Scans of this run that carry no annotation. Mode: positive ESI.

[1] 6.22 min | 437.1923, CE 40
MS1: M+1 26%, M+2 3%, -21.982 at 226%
[303.1204] 15
[437.1920] 1000

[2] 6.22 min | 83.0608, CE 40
[53.0026] 75
[55.0547] 1000
[56.0502] 33
[56.0584] 36
[62.0246] 39
[71.0295] 97

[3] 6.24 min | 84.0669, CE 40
[53.0029] 1000
[55.0547] 484
[56.0502] 573
[56.0581] 660

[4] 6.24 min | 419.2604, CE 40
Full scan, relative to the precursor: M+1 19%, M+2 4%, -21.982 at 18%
[177.0888] 6
[419.2604] 1000

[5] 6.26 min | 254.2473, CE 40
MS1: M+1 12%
[55.0547] 253
[57.0704] 269
[67.0543] 104
[69.0702] 311
[71.0856] 96
[80.9481] 168
[81.0704] 148
[83.0859] 276
[93.0697] 77
[95.0862] 137
[97.1014] 166
[100.0752] 80
[130.1589] 336
[135.1161] 79
[165.0880] 107
[219.2105] 200
[237.2208] 203
[254.2464] 1000

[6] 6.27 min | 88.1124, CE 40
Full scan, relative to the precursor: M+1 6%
[55.0547] 12
[60.0449] 7
[70.0654] 26
[72.0448] 65
[88.1123] 1000

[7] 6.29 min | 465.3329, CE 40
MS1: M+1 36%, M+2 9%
[112.8952] 664
[184.0745] 620
[222.0982] 448
[232.9591] 467
[303.0226] 1000
[303.1000] 948
[380.3216] 518
[462.7464] 520

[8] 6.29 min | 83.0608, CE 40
[53.0027] 61
[55.0547] 1000
[56.0580] 38
[71.0295] 31

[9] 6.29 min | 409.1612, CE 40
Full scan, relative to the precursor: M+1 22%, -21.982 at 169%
[55.0543] 7
[60.0576] 5
[67.0545] 6
[81.0701] 14
[84.0806] 16
[183.1794] 8
[191.0861] 9
[303.0438] 12
[409.1604] 1000

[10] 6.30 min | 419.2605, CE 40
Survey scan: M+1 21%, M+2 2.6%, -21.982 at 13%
[177.0876] 5
[419.2605] 1000

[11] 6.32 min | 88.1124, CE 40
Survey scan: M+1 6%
[55.0546] 13
[60.0447] 6
[70.0655] 25
[72.0448] 67
[88.1123] 1000

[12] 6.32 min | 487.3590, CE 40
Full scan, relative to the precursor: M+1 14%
[60.0450] 204
[74.0969] 46
[96.0566] 101
[102.0918] 55
[163.0730] 550
[165.0876] 130
[177.0884] 608
[179.1034] 1000
[193.1188] 116
[195.1334] 80
[237.1451] 989
[238.1490] 86
[253.1768] 241
[295.1861] 124
[302.9947] 48
[303.0681] 123
[369.2595] 938
[370.2614] 137

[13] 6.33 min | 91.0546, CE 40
[54.0484] 11
[65.0391] 167
[73.0473] 14
[91.0544] 1000

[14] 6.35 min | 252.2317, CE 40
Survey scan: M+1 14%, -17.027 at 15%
[55.0547] 273
[67.0547] 270
[69.0702] 331
[81.0702] 441
[83.0858] 214
[95.0857] 413
[97.1012] 128
[109.1011] 249
[121.1013] 131
[123.1169] 157
[133.1010] 125
[135.1166] 120
[137.1322] 147
[147.1159] 112
[151.1479] 102
[217.1945] 518
[235.2049] 601
[252.2307] 1000

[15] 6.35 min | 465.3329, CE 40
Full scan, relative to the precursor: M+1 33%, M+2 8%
[80.0494] 208
[86.0957] 135
[184.0756] 250
[213.0052] 317
[303.0370] 528
[325.2745] 520
[465.3262] 1000

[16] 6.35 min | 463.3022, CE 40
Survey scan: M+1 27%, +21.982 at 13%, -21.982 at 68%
[66.0947] 13
[81.0702] 16
[86.0602] 25
[88.1117] 45
[111.0412] 27
[127.0361] 31
[184.0704] 18
[199.0949] 20
[322.2746] 40
[337.1621] 29
[377.1913] 30
[463.3025] 1000

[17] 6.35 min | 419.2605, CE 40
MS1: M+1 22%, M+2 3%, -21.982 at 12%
[418.9952] 6
[419.2610] 1000
[419.4653] 6

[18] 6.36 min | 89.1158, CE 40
[72.0448] 1000
[72.0813] 71
[73.0481] 34
[80.0769] 35
[89.1161] 726

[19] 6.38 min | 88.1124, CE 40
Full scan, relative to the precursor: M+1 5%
[55.0549] 16
[60.0450] 8
[70.0656] 26
[72.0448] 65
[88.1123] 1000

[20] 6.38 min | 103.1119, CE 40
[58.0658] 76
[60.0444] 50
[60.0812] 1000
[61.0845] 994
[71.0296] 40
[75.1003] 53
[78.0471] 31
[95.0492] 43

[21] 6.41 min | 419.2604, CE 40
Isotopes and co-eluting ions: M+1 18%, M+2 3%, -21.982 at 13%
[177.0876] 7
[419.2605] 1000

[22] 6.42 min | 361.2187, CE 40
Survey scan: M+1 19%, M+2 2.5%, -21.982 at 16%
[129.0183] 9
[361.2181] 1000

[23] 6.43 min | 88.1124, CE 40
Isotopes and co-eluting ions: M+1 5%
[55.0548] 12
[60.0451] 8
[70.0653] 21
[72.0448] 55
[88.1123] 1000

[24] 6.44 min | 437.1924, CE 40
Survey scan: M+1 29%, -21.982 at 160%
[89.0592] 8
[212.2456] 15
[239.1481] 8
[266.2821] 11
[303.0201] 12
[303.1157] 19
[437.1909] 1000

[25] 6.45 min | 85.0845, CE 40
[57.0703] 503
[58.0655] 423
[67.0546] 783
[67.0985] 263
[69.0341] 518
[69.0703] 1000

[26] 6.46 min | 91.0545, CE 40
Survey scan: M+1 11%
[65.0390] 180
[66.0425] 7
[91.0544] 1000

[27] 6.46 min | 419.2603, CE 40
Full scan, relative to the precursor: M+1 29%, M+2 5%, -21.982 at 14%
[418.9948] 6
[419.2604] 1000
[419.4650] 7

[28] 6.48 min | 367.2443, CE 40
[55.0296] 41
[96.0559] 61
[163.0723] 217
[177.0879] 1000
[178.0896] 66
[179.1035] 341
[193.1191] 268
[309.2024] 396
[310.2067] 50

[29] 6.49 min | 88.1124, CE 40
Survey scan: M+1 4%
[55.0548] 11
[60.0452] 8
[70.0654] 25
[72.0448] 62
[88.1123] 1000

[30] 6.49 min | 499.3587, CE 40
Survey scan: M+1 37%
[69.0450] 32
[96.0559] 110
[163.0723] 170
[177.0880] 1000
[178.0906] 63
[179.1036] 676
[180.1049] 46
[193.1193] 807
[194.1215] 60
[195.1339] 34
[209.1505] 89
[251.1596] 31
[309.2026] 544
[310.2057] 62
[325.2335] 105
[441.3170] 226
[442.3171] 51

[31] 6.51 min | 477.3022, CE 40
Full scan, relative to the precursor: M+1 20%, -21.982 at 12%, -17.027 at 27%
[53.0301] 26
[53.0366] 20
[86.0963] 8
[102.1274] 8
[365.1928] 9
[477.3022] 1000

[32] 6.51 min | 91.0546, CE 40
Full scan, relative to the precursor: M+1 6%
[65.0391] 171
[91.0545] 1000

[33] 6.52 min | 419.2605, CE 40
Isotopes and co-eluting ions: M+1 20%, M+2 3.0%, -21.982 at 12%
[418.9944] 5
[419.2603] 1000
[419.4649] 7

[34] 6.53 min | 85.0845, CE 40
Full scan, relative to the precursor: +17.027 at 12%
[57.0702] 468
[58.0654] 500
[67.0546] 702
[69.0336] 449
[69.0702] 1000

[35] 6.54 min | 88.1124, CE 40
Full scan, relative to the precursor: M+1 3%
[55.0548] 12
[60.0449] 8
[70.0654] 25
[72.0449] 50
[88.1123] 1000

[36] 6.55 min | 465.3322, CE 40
[55.0544] 294
[59.9193] 256
[69.0704] 360
[86.0967] 843
[104.1075] 490
[124.9996] 393
[184.0741] 898
[293.3036] 1000
[310.3121] 286
[311.3150] 877
[324.2916] 598
[447.3036] 627

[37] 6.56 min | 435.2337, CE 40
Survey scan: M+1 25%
[69.0703] 11
[91.9391] 9
[105.9352] 9
[119.0852] 9
[154.1217] 20
[159.8103] 9
[171.1475] 20
[303.0234] 10
[317.3339] 9
[435.2294] 1000

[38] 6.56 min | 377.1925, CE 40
[57.0701] 24
[67.0534] 19
[139.9007] 15
[273.7402] 19
[280.2977] 18
[329.3305] 21
[359.2802] 37
[377.1903] 1000

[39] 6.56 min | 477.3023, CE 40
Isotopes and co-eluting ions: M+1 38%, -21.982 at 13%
[53.0300] 28
[53.0365] 20
[86.0961] 8
[229.1448] 7
[303.0581] 5
[341.2690] 10
[477.3020] 1000

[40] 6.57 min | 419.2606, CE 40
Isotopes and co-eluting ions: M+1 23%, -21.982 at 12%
[419.2603] 1000
[419.4672] 8

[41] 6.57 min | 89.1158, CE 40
[72.0448] 1000
[72.0813] 78
[89.1161] 810

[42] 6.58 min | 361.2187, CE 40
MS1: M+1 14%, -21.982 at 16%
[361.2183] 1000
[361.3849] 7
[361.4283] 7

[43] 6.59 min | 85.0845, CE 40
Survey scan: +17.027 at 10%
[67.0547] 424
[69.0338] 414
[69.0704] 1000

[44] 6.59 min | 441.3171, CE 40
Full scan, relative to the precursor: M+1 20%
[71.0609] 31
[96.0560] 95
[177.0880] 63
[179.1036] 554
[181.0851] 44
[191.1032] 57
[193.1193] 1000
[194.1215] 79
[195.1351] 65
[209.1506] 138
[251.1605] 49
[325.2337] 138
[441.3179] 227

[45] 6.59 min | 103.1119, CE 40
[58.0657] 44
[59.0690] 41
[60.0444] 30
[60.0813] 1000
[61.0845] 968
[77.0385] 44
[95.0485] 36

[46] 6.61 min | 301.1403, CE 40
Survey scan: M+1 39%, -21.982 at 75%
[55.0545] 14
[57.0701] 25
[62.0603] 26
[70.0653] 33
[81.0689] 14
[88.0755] 47
[106.0868] 18
[282.2762] 39
[283.2848] 21
[284.2900] 33
[301.1403] 1000

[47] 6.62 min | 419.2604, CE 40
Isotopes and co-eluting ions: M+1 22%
[418.9922] 5
[419.2603] 1000
[419.4683] 7

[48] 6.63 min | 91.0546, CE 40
[65.0390] 169
[66.0428] 9
[76.1101] 7
[80.0826] 7
[91.0545] 1000

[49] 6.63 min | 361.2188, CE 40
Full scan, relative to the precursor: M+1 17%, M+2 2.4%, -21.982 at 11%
[361.2185] 1000
[361.3860] 6
[361.4295] 7

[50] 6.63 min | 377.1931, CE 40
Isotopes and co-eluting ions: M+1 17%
[57.0698] 18
[153.0477] 12
[204.7739] 12
[359.2869] 23
[377.1910] 1000

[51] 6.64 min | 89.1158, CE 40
[65.0026] 35
[72.0448] 1000
[72.0811] 60
[89.1161] 898

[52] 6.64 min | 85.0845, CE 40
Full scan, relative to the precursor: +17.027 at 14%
[58.0653] 509
[67.0547] 448
[69.0703] 1000

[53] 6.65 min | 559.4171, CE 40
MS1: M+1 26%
[96.0563] 79
[104.1073] 116
[163.0724] 144
[177.0881] 1000
[178.0911] 66
[179.1037] 671
[180.1075] 45
[193.1194] 820
[194.1215] 62
[209.1514] 88
[212.8707] 44
[303.0719] 69
[309.2035] 630
[310.2069] 76
[325.2351] 86
[367.2447] 48
[441.3167] 481
[442.3216] 73

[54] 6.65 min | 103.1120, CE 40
[58.0658] 77
[59.0689] 38
[60.0453] 47
[60.0813] 967
[61.0845] 1000
[71.0298] 38
[75.1004] 35

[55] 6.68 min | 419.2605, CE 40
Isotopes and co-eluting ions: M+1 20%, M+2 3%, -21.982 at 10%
[419.2605] 1000
[419.4727] 6

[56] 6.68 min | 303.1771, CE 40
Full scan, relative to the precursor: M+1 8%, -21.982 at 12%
[58.0655] 13
[88.0758] 8
[91.0545] 39
[212.2372] 14
[303.1771] 1000

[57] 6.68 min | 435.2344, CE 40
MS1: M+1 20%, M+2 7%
[81.8826] 8
[303.0277] 16
[393.2958] 14
[394.2953] 16
[435.2306] 1000

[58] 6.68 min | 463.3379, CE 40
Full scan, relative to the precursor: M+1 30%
[73.0471] 9
[88.1124] 16
[112.8958] 30
[114.8924] 11
[292.3012] 13
[310.3127] 13
[337.2345] 30
[351.2141] 41
[352.2249] 12
[402.4159] 10
[463.3380] 1000

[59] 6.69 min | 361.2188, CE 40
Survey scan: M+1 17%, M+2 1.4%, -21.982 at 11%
[361.2185] 1000
[361.3855] 8
[361.4305] 6

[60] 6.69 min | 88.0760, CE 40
[53.0026] 43
[55.0547] 48
[70.0657] 134
[72.0448] 235
[88.0762] 1000

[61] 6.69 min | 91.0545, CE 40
[65.0391] 172
[91.0545] 1000

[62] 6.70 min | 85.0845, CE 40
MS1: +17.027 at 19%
[58.0659] 633
[67.0546] 526
[69.0707] 1000

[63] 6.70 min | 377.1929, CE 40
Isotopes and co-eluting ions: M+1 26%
[71.9455] 8
[102.1273] 13
[153.0730] 17
[350.2812] 11
[368.2935] 10
[377.1910] 1000

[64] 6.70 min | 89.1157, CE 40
[72.0448] 872
[72.0815] 104
[89.1159] 1000

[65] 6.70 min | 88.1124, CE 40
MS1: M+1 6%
[53.0027] 6
[55.0548] 12
[70.0653] 23
[72.0447] 38
[88.1123] 1000

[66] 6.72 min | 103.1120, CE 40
[58.0655] 45
[60.0812] 952
[61.0845] 1000
[71.0297] 36
[75.1005] 37
[80.0790] 33

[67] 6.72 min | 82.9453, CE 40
[53.0026] 48
[55.0548] 1000
[56.0500] 47
[82.9453] 178

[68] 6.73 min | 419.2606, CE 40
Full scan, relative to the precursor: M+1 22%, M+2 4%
[418.9930] 6
[419.2606] 1000
[419.4669] 8

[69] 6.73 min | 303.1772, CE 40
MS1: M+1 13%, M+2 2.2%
[58.0656] 10
[91.0546] 26
[212.2362] 8
[303.1771] 1000

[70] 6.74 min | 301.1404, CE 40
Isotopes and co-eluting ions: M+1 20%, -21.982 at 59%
[57.0699] 24
[70.0653] 35
[80.0865] 17
[88.0753] 26
[92.1039] 12
[96.9213] 19
[98.9190] 40
[102.0901] 18
[106.0861] 16
[171.0025] 14
[282.2776] 34
[283.2743] 15
[284.2926] 17
[301.1407] 1000

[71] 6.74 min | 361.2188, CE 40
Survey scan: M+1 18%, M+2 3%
[361.2187] 1000
[361.3847] 8
[361.4286] 7

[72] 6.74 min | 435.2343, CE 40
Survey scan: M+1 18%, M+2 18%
[86.0961] 7
[112.8950] 13
[114.8914] 10
[209.1348] 11
[210.1397] 9
[303.0598] 17
[435.2309] 1000

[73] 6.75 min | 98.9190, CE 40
[55.0548] 338
[89.9150] 224
[98.9189] 1000

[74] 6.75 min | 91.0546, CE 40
[52.3227] 15
[65.0391] 188
[75.9701] 17
[91.0545] 1000

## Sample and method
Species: Homo sapiens
MS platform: Thermo Orbitrap Exploris 120
Material: whole blood
Method: positive ion mode, C18
Sample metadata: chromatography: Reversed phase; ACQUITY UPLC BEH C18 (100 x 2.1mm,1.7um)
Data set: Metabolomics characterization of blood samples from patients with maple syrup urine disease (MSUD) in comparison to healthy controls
